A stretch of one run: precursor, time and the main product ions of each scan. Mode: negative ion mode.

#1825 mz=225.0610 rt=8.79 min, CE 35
  179.089,100

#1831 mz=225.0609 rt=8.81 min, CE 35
  179.047,100

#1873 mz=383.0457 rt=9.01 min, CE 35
  191.052,100

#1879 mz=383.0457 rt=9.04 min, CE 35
  111.043,3
  191.106,100

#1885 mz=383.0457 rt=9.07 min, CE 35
  191.046,100
  365.094,2

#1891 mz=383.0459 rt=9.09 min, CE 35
  191.053,100

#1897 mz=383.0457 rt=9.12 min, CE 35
  191.096,100
  220.969,8
  338.970,4

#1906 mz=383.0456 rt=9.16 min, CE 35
  133.889,3
  163.079,2
  191.109,100
  220.846,6
  279.023,4
  341.033,2

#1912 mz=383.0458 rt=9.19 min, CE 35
  111.277,2
  191.063,100
  220.901,21
  294.498,4
  295.118,3
  322.610,3
  337.466,4

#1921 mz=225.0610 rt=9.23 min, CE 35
  179.069,100

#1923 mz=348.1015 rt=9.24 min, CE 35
  207.061,100
  304.024,81

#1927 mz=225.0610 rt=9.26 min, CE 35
  179.021,100

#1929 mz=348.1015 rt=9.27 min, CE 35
  207.079,100
  304.091,83

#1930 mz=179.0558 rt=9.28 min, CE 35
  87.069,11
  89.107,25
  101.014,3
  107.046,3
  112.951,6
  117.091,8
  119.020,15
  125.013,3
  131.009,6
  135.144,3
  140.908,5
  143.024,30
  149.183,4
  159.009,7
  161.040,100

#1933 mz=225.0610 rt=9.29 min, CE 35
  179.031,100

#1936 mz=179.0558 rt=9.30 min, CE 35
  86.965,4
  88.968,25
  101.064,6
  106.911,2
  113.012,6
  116.970,3
  119.116,8
  131.072,8
  135.021,5
  141.011,5
  143.079,28
  149.125,3
  161.058,100

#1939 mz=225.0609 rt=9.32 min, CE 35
  178.993,100

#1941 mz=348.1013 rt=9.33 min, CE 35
  207.005,100
  304.128,91

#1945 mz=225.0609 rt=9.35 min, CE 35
  179.021,100

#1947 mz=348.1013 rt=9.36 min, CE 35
  207.141,100
  304.089,77

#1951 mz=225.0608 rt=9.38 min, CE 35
  179.025,100

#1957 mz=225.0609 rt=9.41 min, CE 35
  179.020,100

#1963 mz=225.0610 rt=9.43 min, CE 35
  178.979,100

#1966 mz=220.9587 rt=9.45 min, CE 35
  162.983,100
  176.897,3

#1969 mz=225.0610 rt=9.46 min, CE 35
  178.984,100

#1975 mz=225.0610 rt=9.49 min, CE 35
  179.062,100

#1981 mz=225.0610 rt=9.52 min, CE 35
  179.069,100

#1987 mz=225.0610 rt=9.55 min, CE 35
  178.980,100

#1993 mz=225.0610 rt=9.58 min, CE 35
  128.031,3
  179.007,100

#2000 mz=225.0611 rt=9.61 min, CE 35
  128.077,4
  179.033,100

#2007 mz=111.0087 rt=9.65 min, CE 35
  67.087,100

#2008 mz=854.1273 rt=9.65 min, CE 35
  540.062,100
  662.126,2
  721.038,4
  731.733,92
  732.394,3
  794.137,3
  837.142,3

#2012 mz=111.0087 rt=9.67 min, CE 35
  67.087,100
  83.011,4

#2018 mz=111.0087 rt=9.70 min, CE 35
  67.011,100

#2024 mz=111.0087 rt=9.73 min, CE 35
  66.987,100

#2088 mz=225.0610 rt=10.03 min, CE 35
  179.036,100

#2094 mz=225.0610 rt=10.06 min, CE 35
  179.072,100

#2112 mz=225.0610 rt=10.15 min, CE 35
  178.973,100

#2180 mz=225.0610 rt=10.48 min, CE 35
  179.054,100

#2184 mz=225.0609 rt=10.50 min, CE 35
  179.025,100

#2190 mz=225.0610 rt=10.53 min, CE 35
  179.034,100

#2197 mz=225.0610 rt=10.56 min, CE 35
  179.010,100

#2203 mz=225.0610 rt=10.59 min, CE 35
  179.016,100

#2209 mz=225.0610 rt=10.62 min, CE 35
  178.998,100

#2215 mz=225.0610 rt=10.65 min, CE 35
  178.994,100

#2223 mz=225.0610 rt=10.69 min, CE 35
  179.040,100

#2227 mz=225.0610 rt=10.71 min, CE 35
  179.004,100

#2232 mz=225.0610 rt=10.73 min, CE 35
  178.976,100

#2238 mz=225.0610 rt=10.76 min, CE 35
  179.019,100

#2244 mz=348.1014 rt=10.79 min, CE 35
  207.139,100
  304.038,79

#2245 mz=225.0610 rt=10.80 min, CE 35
  178.973,100

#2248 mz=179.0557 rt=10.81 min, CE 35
  71.009,3
  87.069,11
  88.987,28
  101.061,4
  113.121,5
  117.053,10
  118.989,10
  124.997,3
  130.972,7
  135.079,10
  141.104,3
  143.121,26
  159.036,7
  161.072,100

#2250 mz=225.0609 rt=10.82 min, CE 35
  179.040,100

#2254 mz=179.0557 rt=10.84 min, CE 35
  59.021,2
  88.947,19
  106.875,3
  113.093,9
  117.133,6
  119.028,13
  130.960,12
  135.087,10
  140.971,3
  143.027,22
  148.975,4
  158.957,9
  161.057,100

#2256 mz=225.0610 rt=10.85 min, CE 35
  179.127,100

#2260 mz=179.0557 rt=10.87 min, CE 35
  71.045,3
  84.867,2
  87.083,7
  89.000,23
  101.128,6
  106.911,3
  117.153,6
  119.034,13
  124.889,2
  131.112,7
  134.863,7
  141.069,2
  142.980,24
  149.048,3
  159.017,6
  161.125,100

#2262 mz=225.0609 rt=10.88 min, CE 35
  178.999,100

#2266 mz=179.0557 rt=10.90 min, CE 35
  71.050,2
  87.049,10
  89.056,21
  99.129,2
  101.026,3
  106.950,3
  113.002,3
  117.106,5
  118.996,13
  125.082,3
  130.893,7
  135.091,11
  141.158,5
  143.083,26
  149.088,3
  158.947,8
  161.114,100

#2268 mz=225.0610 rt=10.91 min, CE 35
  178.978,100

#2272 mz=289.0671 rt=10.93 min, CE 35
  243.033,100

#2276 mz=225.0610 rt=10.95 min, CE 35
  179.023,100

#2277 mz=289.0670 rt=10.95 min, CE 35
  243.028,100

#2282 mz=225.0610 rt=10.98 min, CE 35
  179.031,100

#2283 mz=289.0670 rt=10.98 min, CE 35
  243.051,100

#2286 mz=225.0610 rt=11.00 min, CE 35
  179.040,100

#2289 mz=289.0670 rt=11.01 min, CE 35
  243.025,100

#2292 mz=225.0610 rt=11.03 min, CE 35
  179.071,100

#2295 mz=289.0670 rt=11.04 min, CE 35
  243.014,100

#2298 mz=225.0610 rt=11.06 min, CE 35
  179.061,100

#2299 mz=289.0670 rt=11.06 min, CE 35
  243.051,100

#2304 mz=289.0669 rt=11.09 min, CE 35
  243.012,100

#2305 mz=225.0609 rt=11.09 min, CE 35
  178.998,100

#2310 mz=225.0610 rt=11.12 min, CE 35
  179.029,100

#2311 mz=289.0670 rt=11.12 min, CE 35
  243.067,100

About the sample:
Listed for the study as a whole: Jatropha curcas, blank sample
MS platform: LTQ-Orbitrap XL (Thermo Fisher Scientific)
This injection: tissue: fruit; organism: Jatropha curcas; dev stage: stage 1 (female flower-buds)
Project: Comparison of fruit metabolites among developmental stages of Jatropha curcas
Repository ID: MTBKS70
